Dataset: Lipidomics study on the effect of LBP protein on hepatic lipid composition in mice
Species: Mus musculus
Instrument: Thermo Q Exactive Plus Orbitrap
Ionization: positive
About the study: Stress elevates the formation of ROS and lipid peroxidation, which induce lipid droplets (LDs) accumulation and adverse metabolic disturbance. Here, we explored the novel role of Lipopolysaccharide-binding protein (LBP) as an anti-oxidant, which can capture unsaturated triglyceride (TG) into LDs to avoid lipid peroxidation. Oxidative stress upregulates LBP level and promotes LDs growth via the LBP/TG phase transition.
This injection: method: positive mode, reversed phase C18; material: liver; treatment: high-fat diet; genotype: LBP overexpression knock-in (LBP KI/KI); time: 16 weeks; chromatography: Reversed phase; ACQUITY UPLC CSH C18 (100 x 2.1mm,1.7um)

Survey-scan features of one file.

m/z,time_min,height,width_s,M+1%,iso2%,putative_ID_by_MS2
920.8676,19.67,1.3e7,5,70,-,
577.5214,19.67,1.2e7,7,44,-,
206.1961,19.67,1.1e7,5,-,-,
206.4406,19.67,8.8e6,5,-,-,
1636.4640,19.67,7.0e6,4,109,-,
212.6936,19.67,5.7e6,5,-,-,
1664.4942,19.67,3.6e6,5,81,-,
902.8196,19.67,3.4e6,4,77,-,
228.1059,19.67,3.0e6,17,-,-,
845.7039,19.67,3.0e6,4,65,-,
551.5055,19.69,7.9e7,7,37,8,
838.7889,19.69,3.9e7,6,58,21,TG 49:0; C52H100O6 [M+NH4]+
1659.5401,19.69,1.5e7,6,106,59,
864.8043,19.69,1.3e7,5,67,-,TG 51:1; C54H102O6 [M+NH4]+
1685.5572,19.69,7.1e6,6,107,-,
878.8199,19.71,6.9e8,6,60,-,TG 52:1; C55H104O6 [M+NH4]+
904.8354,19.71,1.7e7,5,67,-,TG 54:2; C57H106O6 [M+NH4]+
948.8989,19.71,1.7e7,6,74,-,
962.9145,19.71,1.5e7,5,66,-,
1714.5945,19.71,1.4e7,5,146,-,
883.7757,19.71,8.7e6,6,68,-,
605.5532,19.71,7.4e6,8,46,-,
219.7014,19.71,7.2e6,7,-,-,
219.7080,19.71,4.5e6,8,-,-,
219.9522,19.71,4.1e6,5,-,-,
219.9587,19.71,2.7e6,5,-,-,
852.8046,19.73,1.9e9,5,59,17,
579.5370,19.73,6.5e7,7,45,10,C37H71O4+
922.8831,19.73,5.7e7,5,65,23,
936.8987,19.73,4.7e7,6,67,27,
1687.5736,19.73,3.3e7,5,116,61,
857.7593,19.73,2.0e7,6,59,21,
213.1975,19.73,1.9e7,5,19,-,
213.2041,19.73,1.3e7,5,17,-,
213.4482,19.73,1.1e7,5,-,-,
213.4549,19.73,7.6e6,5,-,-,
1692.5271,19.73,5.3e6,5,109,-,
301.5493,19.73,4.9e6,5,-,-,
866.8202,19.75,4.2e7,5,61,22,
892.8354,19.75,8.0e6,5,88,-,TG 53:1; C56H106O6 [M+NH4]+
383.3323,19.75,3.5e6,213,-,-,C27H43O+
880.8353,19.77,1.2e9,6,60,20,TG 52:0; C55H106O6 [M+NH4]+
906.8513,19.77,7.8e7,5,75,-,TG 54:1; C57H108O6 [M+NH4]+
964.9299,19.77,2.8e7,6,62,23,
950.9144,19.77,2.7e7,6,79,28,
220.2051,19.77,1.2e7,6,18,-,
220.2120,19.77,7.9e6,7,-,-,
220.4559,19.77,7.4e6,4,-,-,
220.4629,19.77,4.5e6,4,-,-,
885.7908,19.79,2.8e7,7,54,17,C55H106NaO6+
607.5688,19.79,1.9e7,4,44,10,
1743.6357,19.79,1.7e7,4,123,70,
1749.5948,19.79,6.0e6,6,64,25,
301.5412,19.79,5.7e6,6,-,-,
1720.5548,19.79,3.2e6,7,127,91,
908.8660,19.83,1.1e8,6,64,20,
978.9461,19.83,3.8e6,5,69,-,C62H124NO6+
992.9627,19.83,3.5e6,4,64,-,
913.8225,19.85,8.1e6,5,64,21,
876.8049,20.38,1.7e7,6,58,-,TG 52:2; C55H102O6 [M+NH4]+
874.7902,20.38,9.8e6,6,60,-,
902.8204,20.38,5.2e6,6,63,-,TG 54:3; C57H104O6 [M+NH4]+
881.7615,20.38,3.9e6,6,56,-,
900.8050,20.38,3.1e6,6,62,-,
904.8343,20.38,3.1e6,6,53,-,
848.7748,20.38,2.8e6,6,58,-,TG 50:2; C53H98O6 [M+NH4]+
852.8061,20.52,7.2e6,6,58,17,
857.7613,20.52,4.7e6,6,55,18,
880.8366,20.52,4.2e6,6,57,19,TG 52:0; C55H106O6 [M+NH4]+
824.7749,20.52,3.5e6,6,55,17,
878.8194,20.52,2.9e6,6,61,-,
876.8049,20.61,1.6e7,5,57,27,TG 52:2; C55H102O6 [M+NH4]+
874.7907,20.61,1.2e7,5,60,-,
902.8207,20.61,4.9e6,5,59,-,
881.7610,20.61,4.6e6,5,57,-,
852.8057,20.61,4.6e6,5,-,-,
226.9527,20.61,4.1e6,23,4,-,
848.7741,20.61,3.8e6,5,53,-,TG 50:2; C53H98O6 [M+NH4]+
900.8060,20.61,3.7e6,5,62,-,
850.7900,20.61,3.7e6,5,53,-,
872.7756,20.61,3.5e6,5,59,-,
879.7456,20.61,3.1e6,5,60,-,
904.8351,20.61,2.8e6,5,53,-,
880.8358,20.61,2.7e6,5,-,-,TG 52:0; C55H106O6 [M+NH4]+
430.9160,20.61,2.7e6,21,7,3,
876.8049,20.75,1.1e7,4,58,28,TG 52:2; C55H102O6 [M+NH4]+
874.7900,20.75,7.3e6,4,60,-,
881.7606,20.75,4.7e6,5,54,-,
902.8205,20.75,4.1e6,4,61,-,TG 54:3; C57H104O6 [M+NH4]+
879.7456,20.75,3.3e6,5,63,-,
897.7346,20.75,2.9e6,5,63,28,
876.8048,20.91,9.7e6,6,59,28,TG 52:2; C55H102O6 [M+NH4]+
874.7897,20.91,6.6e6,6,62,-,
881.7604,20.91,4.3e6,6,61,25,C55H102O6 [M+Na]+
902.8203,20.91,3.9e6,6,62,-,TG 54:3; C57H104O6 [M+NH4]+
879.7454,20.91,3.2e6,6,57,-,
904.8351,20.91,3.1e6,6,53,23,
897.7345,20.91,3.0e6,6,60,28,
852.8052,20.91,2.7e6,6,54,16,
